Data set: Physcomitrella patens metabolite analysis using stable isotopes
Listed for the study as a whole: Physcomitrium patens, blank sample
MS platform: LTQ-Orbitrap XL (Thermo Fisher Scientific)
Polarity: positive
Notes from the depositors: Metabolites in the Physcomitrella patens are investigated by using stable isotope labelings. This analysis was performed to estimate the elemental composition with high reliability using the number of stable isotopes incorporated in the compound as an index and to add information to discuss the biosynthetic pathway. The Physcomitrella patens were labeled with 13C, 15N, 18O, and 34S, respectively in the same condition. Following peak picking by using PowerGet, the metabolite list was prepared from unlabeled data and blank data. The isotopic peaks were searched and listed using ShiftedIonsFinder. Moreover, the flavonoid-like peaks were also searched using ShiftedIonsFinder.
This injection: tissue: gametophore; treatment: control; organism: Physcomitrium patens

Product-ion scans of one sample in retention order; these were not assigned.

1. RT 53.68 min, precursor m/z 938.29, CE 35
mass=266.98, I=11 | mass=281.07, I=24 | mass=325.03, I=30 | mass=341.06, I=51 | mass=342.02, I=8 | mass=355.06, I=67 | mass=355.98, I=11 | mass=370.88, I=40 | mass=372.04, I=7 | mass=428.93, I=100 | mass=430.07, I=14 | mass=444.80, I=31 | mass=446.01, I=5 | mass=502.93, I=10 | mass=518.69, I=8 | mass=888.70, I=5

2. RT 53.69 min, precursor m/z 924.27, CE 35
mass=265.18, I=8 | mass=267.26, I=10 | mass=281.16, I=12 | mass=325.00, I=8 | mass=327.17, I=15 | mass=341.13, I=23 | mass=354.98, I=49 | mass=371.14, I=17 | mass=418.41, I=9 | mass=428.92, I=100 | mass=444.90, I=15 | mass=503.20, I=16 | mass=592.73, I=6 | mass=640.57, I=14 | mass=681.39, I=7 | mass=701.40, I=7 | mass=868.42, I=13 | mass=874.43, I=7 | mass=887.71, I=10 | mass=888.53, I=56 | mass=905.74, I=18 | mass=907.12, I=6

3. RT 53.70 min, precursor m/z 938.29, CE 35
mass=267.12, I=10 | mass=281.15, I=21 | mass=324.99, I=29 | mass=327.13, I=7 | mass=341.03, I=45 | mass=355.06, I=54 | mass=356.12, I=9 | mass=370.94, I=39 | mass=371.97, I=6 | mass=428.97, I=100 | mass=430.10, I=20 | mass=444.90, I=26 | mass=445.94, I=10 | mass=502.75, I=8 | mass=518.99, I=5 | mass=888.60, I=9

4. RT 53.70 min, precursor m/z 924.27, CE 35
mass=266.90, I=9 | mass=281.10, I=18 | mass=325.06, I=35 | mass=341.03, I=32 | mass=342.10, I=5 | mass=355.11, I=48 | mass=356.14, I=6 | mass=358.51, I=8 | mass=370.82, I=11 | mass=428.89, I=100 | mass=430.16, I=18 | mass=444.93, I=27 | mass=503.09, I=4 | mass=518.84, I=6 | mass=650.52, I=7 | mass=875.37, I=5 | mass=887.96, I=33 | mass=888.68, I=56 | mass=889.62, I=10

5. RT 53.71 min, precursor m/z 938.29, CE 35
mass=266.99, I=15 | mass=281.16, I=26 | mass=325.03, I=20 | mass=326.98, I=9 | mass=341.00, I=48 | mass=341.95, I=28 | mass=343.08, I=10 | mass=355.04, I=55 | mass=356.08, I=30 | mass=357.11, I=16 | mass=370.98, I=36 | mass=372.04, I=23 | mass=372.98, I=10 | mass=428.95, I=100 | mass=429.95, I=53 | mass=431.00, I=31 | mass=444.88, I=16 | mass=445.89, I=18 | mass=446.88, I=15 | mass=503.04, I=8 | mass=504.25, I=10 | mass=890.55, I=12

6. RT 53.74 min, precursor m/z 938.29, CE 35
mass=267.13, I=11 | mass=281.11, I=26 | mass=296.91, I=4 | mass=325.08, I=19 | mass=326.12, I=6 | mass=327.10, I=5 | mass=341.04, I=47 | mass=342.09, I=10 | mass=354.98, I=51 | mass=355.99, I=9 | mass=370.86, I=43 | mass=371.90, I=8 | mass=428.94, I=100 | mass=429.97, I=22 | mass=444.88, I=25 | mass=446.03, I=6 | mass=502.83, I=10 | mass=518.92, I=11 | mass=888.63, I=9

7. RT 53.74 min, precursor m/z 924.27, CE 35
mass=267.14, I=13 | mass=281.11, I=12 | mass=324.91, I=29 | mass=327.21, I=7 | mass=341.14, I=61 | mass=355.18, I=71 | mass=370.94, I=31 | mass=415.17, I=6 | mass=428.91, I=100 | mass=431.99, I=9 | mass=444.84, I=10 | mass=502.81, I=18 | mass=518.87, I=6 | mass=574.20, I=9 | mass=679.60, I=8 | mass=697.26, I=7 | mass=739.82, I=8 | mass=809.50, I=14 | mass=816.59, I=6 | mass=849.44, I=6 | mass=888.61, I=48 | mass=892.34, I=6

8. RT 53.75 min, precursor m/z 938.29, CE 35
mass=265.06, I=4 | mass=267.11, I=11 | mass=281.17, I=20 | mass=325.11, I=31 | mass=325.96, I=5 | mass=340.98, I=48 | mass=342.06, I=9 | mass=355.01, I=56 | mass=356.05, I=11 | mass=358.38, I=4 | mass=370.96, I=37 | mass=371.70, I=9 | mass=428.93, I=100 | mass=430.01, I=22 | mass=444.89, I=22 | mass=445.99, I=6 | mass=502.95, I=11 | mass=650.23, I=4 | mass=888.50, I=9 | mass=889.39, I=6

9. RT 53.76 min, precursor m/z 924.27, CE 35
mass=266.84, I=7 | mass=281.09, I=16 | mass=325.17, I=9 | mass=341.09, I=29 | mass=355.15, I=40 | mass=356.00, I=7 | mass=370.64, I=12 | mass=429.05, I=100 | mass=429.98, I=26 | mass=444.94, I=16 | mass=502.96, I=6 | mass=518.67, I=7 | mass=650.33, I=8 | mass=887.04, I=4 | mass=888.46, I=65 | mass=889.54, I=19 | mass=906.63, I=5

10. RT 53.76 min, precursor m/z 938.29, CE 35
mass=267.09, I=10 | mass=268.12, I=7 | mass=281.11, I=16 | mass=325.06, I=20 | mass=326.11, I=12 | mass=326.99, I=11 | mass=341.06, I=51 | mass=342.09, I=29 | mass=343.02, I=13 | mass=355.07, I=71 | mass=356.05, I=31 | mass=356.93, I=16 | mass=370.89, I=35 | mass=371.92, I=34 | mass=429.01, I=100 | mass=429.94, I=62 | mass=430.99, I=33 | mass=444.87, I=28 | mass=445.90, I=19 | mass=502.92, I=11 | mass=504.04, I=9 | mass=889.65, I=22

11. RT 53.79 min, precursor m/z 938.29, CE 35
mass=267.15, I=10 | mass=281.09, I=24 | mass=282.25, I=5 | mass=325.08, I=31 | mass=326.09, I=4 | mass=327.11, I=4 | mass=341.02, I=41 | mass=342.07, I=9 | mass=355.02, I=73 | mass=356.16, I=10 | mass=370.88, I=42 | mass=371.90, I=7 | mass=428.99, I=100 | mass=430.05, I=20 | mass=444.87, I=32 | mass=445.80, I=6 | mass=502.88, I=7 | mass=518.76, I=6 | mass=888.48, I=8

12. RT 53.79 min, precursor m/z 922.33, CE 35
mass=267.12, I=5 | mass=280.98, I=6 | mass=295.51, I=8 | mass=296.98, I=9 | mass=325.10, I=14 | mass=341.21, I=23 | mass=355.06, I=38 | mass=370.76, I=32 | mass=415.11, I=5 | mass=429.03, I=100 | mass=444.94, I=6 | mass=502.89, I=9 | mass=539.11, I=6 | mass=567.56, I=5 | mass=603.44, I=6 | mass=699.46, I=5 | mass=724.48, I=5 | mass=880.31, I=7 | mass=887.85, I=6 | mass=888.69, I=29 | mass=905.28, I=7 | mass=906.75, I=5

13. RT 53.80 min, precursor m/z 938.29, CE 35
mass=267.18, I=8 | mass=281.13, I=29 | mass=325.06, I=23 | mass=326.19, I=5 | mass=341.03, I=41 | mass=342.12, I=8 | mass=355.02, I=52 | mass=356.10, I=7 | mass=370.88, I=38 | mass=371.91, I=11 | mass=428.94, I=100 | mass=429.99, I=16 | mass=444.92, I=35 | mass=446.00, I=6 | mass=502.83, I=12 | mass=519.10, I=6 | mass=888.39, I=8 | mass=889.18, I=6

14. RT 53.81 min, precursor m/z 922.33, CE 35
mass=267.06, I=7 | mass=281.11, I=13 | mass=325.03, I=17 | mass=340.89, I=16 | mass=355.04, I=40 | mass=371.12, I=19 | mass=428.94, I=100 | mass=429.94, I=26 | mass=444.83, I=18 | mass=502.71, I=10 | mass=519.02, I=7 | mass=650.06, I=4 | mass=666.31, I=5 | mass=810.33, I=6 | mass=811.62, I=7 | mass=864.71, I=5 | mass=888.35, I=56 | mass=889.25, I=8

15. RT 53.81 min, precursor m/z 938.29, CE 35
mass=267.18, I=14 | mass=281.04, I=25 | mass=281.96, I=15 | mass=325.09, I=37 | mass=326.16, I=9 | mass=327.04, I=14 | mass=341.03, I=47 | mass=342.13, I=22 | mass=343.14, I=24 | mass=354.98, I=77 | mass=356.05, I=39 | mass=357.09, I=20 | mass=371.01, I=41 | mass=371.92, I=23 | mass=372.69, I=17 | mass=429.07, I=100 | mass=430.03, I=67 | mass=430.97, I=27 | mass=444.89, I=31 | mass=446.00, I=35 | mass=502.77, I=13 | mass=518.96, I=12

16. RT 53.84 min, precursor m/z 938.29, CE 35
mass=267.05, I=15 | mass=281.11, I=24 | mass=325.09, I=31 | mass=326.27, I=6 | mass=327.11, I=5 | mass=341.03, I=57 | mass=342.12, I=9 | mass=355.04, I=66 | mass=356.14, I=7 | mass=358.62, I=7 | mass=370.89, I=40 | mass=371.91, I=6 | mass=429.00, I=100 | mass=429.99, I=20 | mass=444.84, I=39 | mass=446.06, I=9 | mass=502.96, I=9 | mass=518.87, I=6 | mass=888.46, I=10

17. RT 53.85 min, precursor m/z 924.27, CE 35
mass=267.02, I=9 | mass=281.11, I=17 | mass=298.62, I=8 | mass=324.50, I=6 | mass=325.18, I=11 | mass=341.23, I=42 | mass=355.05, I=49 | mass=371.10, I=26 | mass=415.07, I=7 | mass=428.96, I=98 | mass=444.93, I=28 | mass=446.99, I=11 | mass=491.42, I=9 | mass=503.05, I=7 | mass=518.89, I=6 | mass=608.40, I=8 | mass=651.28, I=8 | mass=662.76, I=6 | mass=882.03, I=6 | mass=888.33, I=100 | mass=889.11, I=6 | mass=890.64, I=8

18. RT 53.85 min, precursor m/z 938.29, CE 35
mass=267.06, I=15 | mass=281.11, I=24 | mass=325.13, I=22 | mass=326.12, I=4 | mass=341.12, I=42 | mass=342.03, I=7 | mass=355.01, I=58 | mass=356.04, I=12 | mass=370.83, I=36 | mass=371.92, I=6 | mass=428.94, I=100 | mass=429.84, I=13 | mass=444.82, I=34 | mass=445.88, I=7 | mass=502.75, I=7 | mass=518.74, I=4 | mass=888.11, I=8 | mass=888.93, I=5 | mass=889.66, I=4

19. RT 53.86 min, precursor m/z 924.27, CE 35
mass=280.98, I=18 | mass=325.17, I=13 | mass=341.02, I=22 | mass=342.04, I=5 | mass=355.09, I=48 | mass=356.06, I=8 | mass=370.86, I=14 | mass=371.69, I=6 | mass=417.41, I=4 | mass=428.98, I=100 | mass=430.00, I=21 | mass=444.91, I=18 | mass=518.86, I=11 | mass=650.39, I=11 | mass=811.13, I=5 | mass=887.78, I=20 | mass=888.73, I=49 | mass=889.65, I=13 | mass=906.54, I=7 | mass=907.34, I=5

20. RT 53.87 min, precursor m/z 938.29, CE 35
mass=267.04, I=11 | mass=268.10, I=6 | mass=281.14, I=25 | mass=282.14, I=13 | mass=325.10, I=26 | mass=326.10, I=17 | mass=326.94, I=10 | mass=341.04, I=60 | mass=342.03, I=28 | mass=343.13, I=7 | mass=355.02, I=67 | mass=356.02, I=48 | mass=357.09, I=20 | mass=370.93, I=47 | mass=371.94, I=15 | mass=428.95, I=100 | mass=430.03, I=91 | mass=431.11, I=25 | mass=444.82, I=29 | mass=445.89, I=33 | mass=503.00, I=11 | mass=504.00, I=16

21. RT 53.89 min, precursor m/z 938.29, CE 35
mass=267.03, I=11 | mass=281.12, I=22 | mass=324.99, I=29 | mass=326.08, I=4 | mass=327.03, I=6 | mass=341.06, I=59 | mass=342.11, I=7 | mass=355.04, I=73 | mass=356.07, I=12 | mass=370.88, I=41 | mass=371.97, I=6 | mass=428.98, I=100 | mass=430.04, I=19 | mass=444.85, I=37 | mass=445.85, I=7 | mass=502.85, I=12 | mass=518.82, I=10 | mass=888.39, I=7 | mass=889.30, I=4

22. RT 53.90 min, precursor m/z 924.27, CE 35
mass=267.24, I=13 | mass=281.13, I=27 | mass=324.94, I=19 | mass=341.12, I=64 | mass=355.16, I=59 | mass=370.98, I=32 | mass=381.96, I=6 | mass=428.97, I=100 | mass=445.10, I=12 | mass=500.94, I=8 | mass=503.14, I=11 | mass=551.36, I=6 | mass=613.62, I=6 | mass=649.68, I=7 | mass=681.48, I=9 | mass=691.67, I=10 | mass=837.64, I=6 | mass=839.46, I=11 | mass=856.78, I=16 | mass=888.36, I=25 | mass=888.96, I=13 | mass=905.59, I=15

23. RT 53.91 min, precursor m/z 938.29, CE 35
mass=267.05, I=13 | mass=281.05, I=22 | mass=282.06, I=5 | mass=324.99, I=33 | mass=326.14, I=6 | mass=341.04, I=48 | mass=342.12, I=11 | mass=355.03, I=67 | mass=356.17, I=12 | mass=358.89, I=4 | mass=370.95, I=39 | mass=371.92, I=5 | mass=414.90, I=4 | mass=428.89, I=100 | mass=429.95, I=31 | mass=444.91, I=37 | mass=502.89, I=8 | mass=518.78, I=7 | mass=888.82, I=8 | mass=889.79, I=5

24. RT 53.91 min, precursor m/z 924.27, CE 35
mass=281.09, I=7 | mass=325.03, I=10 | mass=326.45, I=8 | mass=341.10, I=27 | mass=342.22, I=5 | mass=355.16, I=67 | mass=356.04, I=6 | mass=370.78, I=27 | mass=371.44, I=6 | mass=428.99, I=100 | mass=430.13, I=20 | mass=444.89, I=12 | mass=518.66, I=17 | mass=575.59, I=5 | mass=650.69, I=8 | mass=666.49, I=7 | mass=887.26, I=8 | mass=888.31, I=43 | mass=889.58, I=15

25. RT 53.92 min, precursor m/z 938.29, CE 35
mass=266.96, I=17 | mass=281.12, I=25 | mass=282.18, I=14 | mass=325.06, I=31 | mass=326.11, I=14 | mass=327.03, I=16 | mass=341.11, I=57 | mass=342.05, I=30 | mass=343.08, I=20 | mass=354.99, I=81 | mass=356.03, I=45 | mass=357.10, I=11 | mass=358.57, I=17 | mass=371.05, I=62 | mass=371.98, I=29 | mass=428.96, I=100 | mass=429.92, I=89 | mass=430.96, I=29 | mass=444.88, I=42 | mass=445.89, I=25 | mass=502.85, I=13 | mass=889.19, I=19

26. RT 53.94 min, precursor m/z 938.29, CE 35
mass=265.07, I=4 | mass=267.04, I=13 | mass=281.12, I=27 | mass=297.14, I=5 | mass=325.06, I=28 | mass=327.15, I=7 | mass=341.06, I=59 | mass=342.17, I=9 | mass=355.04, I=69 | mass=356.13, I=13 | mass=358.47, I=7 | mass=370.40, I=7 | mass=371.01, I=28 | mass=371.97, I=8 | mass=428.99, I=100 | mass=430.11, I=19 | mass=444.88, I=37 | mass=445.93, I=6 | mass=502.87, I=6 | mass=519.02, I=6 | mass=888.41, I=5

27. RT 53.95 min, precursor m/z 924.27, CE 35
mass=267.08, I=11 | mass=281.22, I=5 | mass=325.04, I=7 | mass=327.02, I=7 | mass=341.17, I=29 | mass=355.05, I=38 | mass=370.14, I=9 | mass=371.09, I=20 | mass=429.08, I=100 | mass=433.23, I=5 | mass=445.08, I=22 | mass=502.66, I=5 | mass=518.80, I=15 | mass=547.19, I=6 | mass=598.49, I=4 | mass=641.82, I=7 | mass=710.20, I=5 | mass=755.64, I=5 | mass=879.69, I=5 | mass=888.27, I=38 | mass=905.62, I=7 | mass=906.97, I=6

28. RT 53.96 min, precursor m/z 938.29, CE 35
mass=267.15, I=8 | mass=281.07, I=24 | mass=325.01, I=26 | mass=326.02, I=5 | mass=327.02, I=6 | mass=340.99, I=31 | mass=342.10, I=5 | mass=354.97, I=63 | mass=356.12, I=9 | mass=358.54, I=4 | mass=370.88, I=45 | mass=415.08, I=4 | mass=428.95, I=100 | mass=429.92, I=13 | mass=444.86, I=34 | mass=445.75, I=8 | mass=502.80, I=7 | mass=503.94, I=5 | mass=518.90, I=6 | mass=888.37, I=10

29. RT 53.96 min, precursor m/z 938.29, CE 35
mass=266.86, I=12 | mass=281.10, I=26 | mass=282.10, I=18 | mass=325.06, I=35 | mass=326.09, I=13 | mass=341.08, I=52 | mass=342.06, I=28 | mass=343.10, I=13 | mass=355.04, I=100 | mass=356.09, I=36 | mass=357.05, I=13 | mass=370.95, I=56 | mass=372.05, I=22 | mass=373.05, I=11 | mass=428.84, I=94 | mass=430.05, I=91 | mass=431.11, I=21 | mass=444.93, I=19 | mass=445.90, I=29 | mass=889.43, I=25 | mass=890.40, I=24 | mass=921.45, I=13

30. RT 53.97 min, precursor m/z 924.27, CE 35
mass=267.20, I=8 | mass=281.06, I=19 | mass=325.12, I=17 | mass=341.10, I=21 | mass=342.19, I=6 | mass=355.16, I=77 | mass=356.24, I=9 | mass=371.10, I=14 | mass=372.31, I=4 | mass=429.04, I=100 | mass=430.16, I=11 | mass=444.81, I=20 | mass=503.22, I=5 | mass=519.07, I=12 | mass=650.90, I=6 | mass=736.08, I=10 | mass=857.30, I=4 | mass=888.01, I=43 | mass=888.78, I=57 | mass=889.66, I=15 | mass=906.65, I=5
